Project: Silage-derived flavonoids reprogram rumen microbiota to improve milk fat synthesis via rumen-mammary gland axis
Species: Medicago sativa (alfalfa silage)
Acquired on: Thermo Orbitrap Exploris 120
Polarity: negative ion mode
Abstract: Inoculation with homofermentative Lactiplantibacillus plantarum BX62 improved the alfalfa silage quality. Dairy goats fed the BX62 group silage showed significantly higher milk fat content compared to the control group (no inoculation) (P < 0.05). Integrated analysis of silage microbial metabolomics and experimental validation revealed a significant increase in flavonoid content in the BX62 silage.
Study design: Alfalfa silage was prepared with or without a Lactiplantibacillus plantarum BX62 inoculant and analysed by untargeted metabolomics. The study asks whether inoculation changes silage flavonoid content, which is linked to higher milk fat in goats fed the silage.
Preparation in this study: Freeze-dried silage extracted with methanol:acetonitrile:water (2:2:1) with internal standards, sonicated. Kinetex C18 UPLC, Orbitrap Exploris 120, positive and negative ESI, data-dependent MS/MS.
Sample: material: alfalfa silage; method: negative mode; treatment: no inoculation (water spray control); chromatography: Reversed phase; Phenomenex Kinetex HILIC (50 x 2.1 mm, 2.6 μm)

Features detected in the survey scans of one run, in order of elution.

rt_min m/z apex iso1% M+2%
5.76 161.9128 2.0e6 - -
5.76 229.0473 1.8e6 - -
5.76 258.8995 1.3e6 22 -
5.77 745.2870 2.3e6 45 -
5.78 98.9387 6.2e6 - -
5.78 160.9730 4.6e6 - -
5.78 117.9281 3.4e6 - -
5.78 99.9252 1.7e6 - -
5.78 381.3355 9.6e5 - -
5.78 467.2918 2.1e6 33 38
5.79 695.4626 6.4e6 41 -
5.79 76.1652 4.3e6 - -
5.79 659.4631 4.2e6 46 -
5.79 693.4471 4.1e6 43 -
5.79 699.4940 4.0e6 40 20
5.79 697.4777 3.6e6 39 -
5.79 431.3147 3.6e6 33 -
5.79 661.4785 3.5e6 44 10
5.79 683.4629 3.3e6 42 -
5.79 669.4470 3.0e6 35 -
5.79 494.3103 2.3e6 26 -
5.79 76.2767 1.9e6 - -
5.79 588.4459 1.5e6 43 -
5.79 909.4090 1.5e6 - -
5.79 739.5258 1.4e6 48 -
5.79 741.5403 1.1e6 44 -
5.80 297.2785 6.7e6 19 -
5.80 611.4060 5.4e6 40 34
5.80 136.8910 4.1e6 - -
5.80 102.9315 3.7e6 - -
5.80 473.2805 3.1e6 27 -
5.80 561.4272 2.5e6 36 31
5.80 709.4784 2.2e6 54 -
5.80 689.5007 2.2e6 20 -
5.80 135.8941 1.6e6 - -
5.80 691.4317 1.4e6 51 -
5.80 638.4254 1.1e6 44 -
5.80 429.2265 1.0e6 28 -
5.80 707.4625 1.0e6 49 -
5.81 635.4503 4.1e6 47 12
5.81 649.4579 1.6e6 46 41
5.82 615.4933 5.2e6 - -
5.82 590.4716 2.5e6 32 8
5.82 525.4505 2.1e6 - -
5.82 589.4773 2.7e6 - -
5.83 114.9335 1.7e6 - -
5.83 311.1673 1.1e6 - -
5.84 616.4967 2.0e6 23 -
5.85 194.9049 3.3e6 - -
5.85 588.4740 7.4e6 - -
5.85 216.8527 2.0e6 - -
5.85 248.0788 9.9e5 34 -
5.86 253.0342 4.3e6 13 -
5.86 103.0032 2.6e6 - -
5.86 112.9851 1.5e6 - -
5.86 670.4317 1.2e6 - -
5.87 182.9877 9.9e5 - -
5.88 712.4787 7.2e6 - -
5.89 719.3618 4.7e6 46 11
5.89 1027.5072 4.0e6 51 21
5.89 925.4039 4.0e6 52 14
5.89 477.3930 1.9e6 27 -
5.89 432.2058 1.8e6 42 -
5.89 417.2005 1.7e6 - -
5.89 418.2082 1.6e6 33 -
5.89 673.5043 1.2e6 - -
5.89 424.2838 1.2e6 - -
5.89 881.4124 1.0e6 34 -
5.89 281.2473 5.4e6 19 -
5.89 295.2266 4.2e6 21 -
5.89 243.1954 2.9e6 - -
5.89 591.2592 2.8e6 39 13
5.89 269.2110 2.7e6 - -
5.89 390.2994 2.5e6 35 -
5.89 257.2110 2.3e6 16 -
5.89 677.3517 2.0e6 - -
5.89 491.7571 1.7e6 - -
5.89 160.9346 1.6e6 - -
5.89 490.2478 1.5e6 53 -
5.89 311.2215 1.5e6 - -
5.89 311.2943 1.4e6 - -
5.89 402.2136 1.3e6 41 -
5.89 309.2058 1.3e6 - -
5.89 339.3252 1.3e6 26 -
5.89 376.2839 1.3e6 - -
5.89 439.3200 1.3e6 26 -
5.89 476.2503 1.2e6 64 -
5.89 543.4612 1.2e6 - -
5.89 253.2162 1.2e6 - -
5.89 313.2371 1.0e6 - -
5.89 555.4399 9.9e5 46 -
5.89 557.4557 9.8e5 24 -
5.91 329.0653 8.3e6 18 3
5.91 713.4812 2.9e6 37 -
5.91 298.2457 1.5e6 - -
5.91 301.0341 1.3e6 - -
5.91 491.2553 3.0e6 16 -
5.91 612.5186 2.2e6 42 -
5.91 809.3926 1.4e6 50 -
5.91 543.3308 9.8e5 - -
5.93 297.2422 8.0e6 - -
5.95 715.0361 1.6e6 24 -
